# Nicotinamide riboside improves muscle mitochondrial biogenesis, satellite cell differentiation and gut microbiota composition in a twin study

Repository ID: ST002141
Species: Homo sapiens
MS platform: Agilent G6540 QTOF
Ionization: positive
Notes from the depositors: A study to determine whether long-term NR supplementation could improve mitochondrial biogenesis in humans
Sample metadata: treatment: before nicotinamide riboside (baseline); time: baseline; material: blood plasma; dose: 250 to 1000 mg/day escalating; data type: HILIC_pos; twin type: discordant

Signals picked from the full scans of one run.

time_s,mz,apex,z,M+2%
305,196.126,4.5e2,-,-
305,450.319,4.3e2,-,-
305,391.339,3.7e2,-,-
306,468.388,1.5e3,-,-
306,540.446,9.1e2,1,-
306,219.027,5.0e2,-,-
306,265.118,4.5e2,-,-
306,276.197,3.9e2,-,-
307,391.284,1.0e3,-,-
307,537.534,5.3e2,-,-
307,141.067,4.4e2,-,-
307,55.054,8.3e2,-,-
307,284.908,4.8e2,-,-
308,323.216,1.5e3,-,-
308,60.081,1.2e3,-,-
308,256.176,6.0e2,-,-
308,226.187,4.1e2,-,-
308,242.220,4.1e2,-,-
308,428.334,4.0e2,-,-
308,359.124,1.8e3,-,-
308,296.008,1.4e3,-,-
308,228.021,9.5e2,-,-
308,82.944,8.4e2,-,-
308,295.211,7.7e2,-,-
308,224.095,6.0e2,-,-
308,362.925,5.8e2,-,-
308,134.965,5.7e2,-,-
308,156.948,5.7e2,-,-
308,200.069,5.2e2,-,-
308,778.509,5.1e2,-,-
309,154.026,1.7e3,-,-
309,174.124,8.4e2,-,-
309,59.060,7.5e2,-,-
309,386.122,6.4e2,-,-
309,217.993,5.7e2,-,-
309,288.087,4.0e2,-,-
310,160.108,1.2e3,-,-
310,227.172,6.2e2,-,-
310,312.323,4.6e2,-,-
310,308.293,7.5e2,-,-
311,424.363,1.4e3,1,-
311,228.196,9.5e2,-,-
311,136.042,5.4e2,-,-
311,702.534,4.6e2,-,-
311,218.921,4.1e2,-,-
311,171.150,3.9e2,-,-
311,157.169,3.8e2,-,-
312,288.292,1.1e3,-,-
312,322.286,5.2e2,-,-
312,243.287,5.2e2,-,-
312,382.378,1.4e3,-,-
312,142.097,6.9e2,-,-
312,378.325,5.9e2,-,-
312,156.113,4.6e2,-,-
312,172.106,4.1e2,-,-
312,169.129,4.0e2,-,-
312,352.895,4.0e2,-,-
312,111.091,3.8e2,-,-
313,173.090,6.0e2,-,-
313,168.123,1.2e3,-,-
313,222.113,1.1e3,-,-
313,469.391,7.7e2,-,-
313,435.323,6.1e2,-,-
313,383.390,5.2e2,-,-
313,428.384,4.5e2,-,-
314,364.343,9.1e2,-,-
314,215.139,6.4e2,-,-
314,672.525,3.8e2,-,-
315,227.175,6.7e2,-,-
315,272.233,4.3e2,-,-
315,212.175,3.8e2,-,-
315,195.187,3.7e2,-,-
315,140.068,1.5e3,-,-
315,584.478,6.9e2,-,-
315,245.162,6.1e2,-,-
316,193.142,7.4e2,-,-
316,497.423,6.1e2,-,-
316,557.445,4.3e2,-,-
316,115.086,4.2e2,-,-
316,199.129,6.0e2,-,-
316,109.076,4.2e2,-,-
317,158.092,5.4e2,-,-
318,614.482,8.6e2,-,-
318,644.494,5.5e2,-,-
318,628.497,5.0e2,-,-
319,130.159,2.2e3,-,-
319,138.056,8.3e2,-,-
319,79.990,6.2e2,-,-
319,316.320,5.3e2,-,-
319,309.227,5.1e2,-,-
319,569.381,4.2e2,-,-
319,119.050,7.2e2,-,-
319,256.175,4.7e2,-,-
320,123.044,1.7e3,-,-
320,457.162,4.4e2,-,-
320,559.516,4.2e2,-,-
320,502.202,4.2e2,-,-
320,383.391,3.7e2,-,-
321,416.146,1.4e3,1,-
321,432.122,6.4e2,-,-
321,381.339,4.3e2,-,-
321,333.299,4.2e2,-,-
321,429.054,4.1e2,-,-
321,572.237,4.0e2,-,-
321,332.114,4.0e2,-,-
321,483.409,8.1e2,1,-
321,221.095,7.8e2,-,-
321,173.078,7.4e2,-,-
321,599.235,6.8e2,-,-
321,528.196,4.4e2,-,-
321,435.320,4.2e2,-,-
321,362.334,4.1e2,-,-
322,377.326,8.7e2,-,-
322,584.470,7.4e2,-,-
322,450.317,6.0e2,-,-
322,472.171,5.3e2,-,-
323,141.066,4.5e2,-,-
323,114.065,4.3e2,-,-
323,322.285,4.1e2,-,-
323,363.309,3.9e2,-,-
323,359.124,1.7e3,-,-
323,276.143,1.7e3,-,-
323,250.178,9.3e2,-,-
323,384.347,4.9e2,-,-
323,156.114,4.7e2,-,-
323,181.169,4.1e2,-,-
323,252.158,4.1e2,-,-
324,199.127,9.1e2,-,-
324,556.439,7.6e2,-,-
324,679.511,4.3e2,-,-
324,587.548,4.1e2,-,-
324,281.196,3.8e2,-,-
324,452.395,1.3e3,-,-
324,431.162,9.0e2,-,-
324,199.102,8.1e2,-,-
324,143.082,5.8e2,-,-
324,316.320,5.7e2,-,-
324,334.135,5.6e2,-,-
324,571.458,5.2e2,-,-
324,211.145,3.7e2,-,-
325,266.173,9.9e2,1,-
325,386.122,9.5e2,-,-
325,82.944,6.4e2,-,-
325,395.354,5.2e2,-,-
325,336.314,5.1e2,-,-
325,233.981,4.7e2,-,-
325,171.186,4.6e2,-,-
326,406.329,1.3e3,-,-
326,226.159,9.4e2,-,-
326,111.055,6.0e2,-,-
326,644.492,5.0e2,-,-
326,408.181,4.3e2,-,-
326,65.018,4.3e2,-,-
326,413.266,1.7e3,-,-
326,376.300,8.7e2,-,-
326,241.129,5.9e2,-,-
326,212.176,5.9e2,-,-
326,105.074,4.0e2,-,-
327,105.042,1.2e3,-,-
327,138.058,6.6e2,-,-
327,367.142,6.5e2,-,-
327,163.059,5.2e2,-,-
327,686.437,5.1e2,-,-
327,139.050,4.7e2,-,-
327,146.081,4.3e2,-,-
327,227.173,5.9e2,-,-
327,152.100,4.0e2,-,-
327,244.078,3.8e2,-,-
328,80.948,1.5e3,-,-
328,394.164,6.5e2,-,-
328,497.419,4.2e2,-,-
329,188.104,9.8e2,-,-
329,407.076,6.3e2,-,-
329,180.087,1.7e3,-,-
329,145.097,1.2e3,-,-
329,439.384,7.3e2,-,-
329,392.105,5.3e2,-,-
329,266.222,4.6e2,-,-
330,221.025,1.6e3,-,-
330,89.060,5.6e2,-,-
330,135.045,4.6e2,-,-
330,502.199,4.4e2,-,-
330,334.137,4.3e2,-,-
330,174.124,4.1e2,-,-
330,310.130,3.8e2,-,-
330,196.126,7.3e2,-,-
330,251.185,6.6e2,-,-
330,375.137,5.5e2,-,-
330,237.233,5.1e2,-,-
330,300.200,3.7e2,-,-
331,391.102,2.0e3,-,-
331,250.180,6.8e2,-,-
331,425.362,4.0e2,-,-
332,132.102,1.9e3,-,-
332,685.435,9.4e2,-,-
332,155.082,5.6e2,-,-
332,212.173,5.1e2,-,-
332,330.100,3.9e2,-,-
332,501.198,1.5e3,-,-
332,413.083,9.8e2,-,-
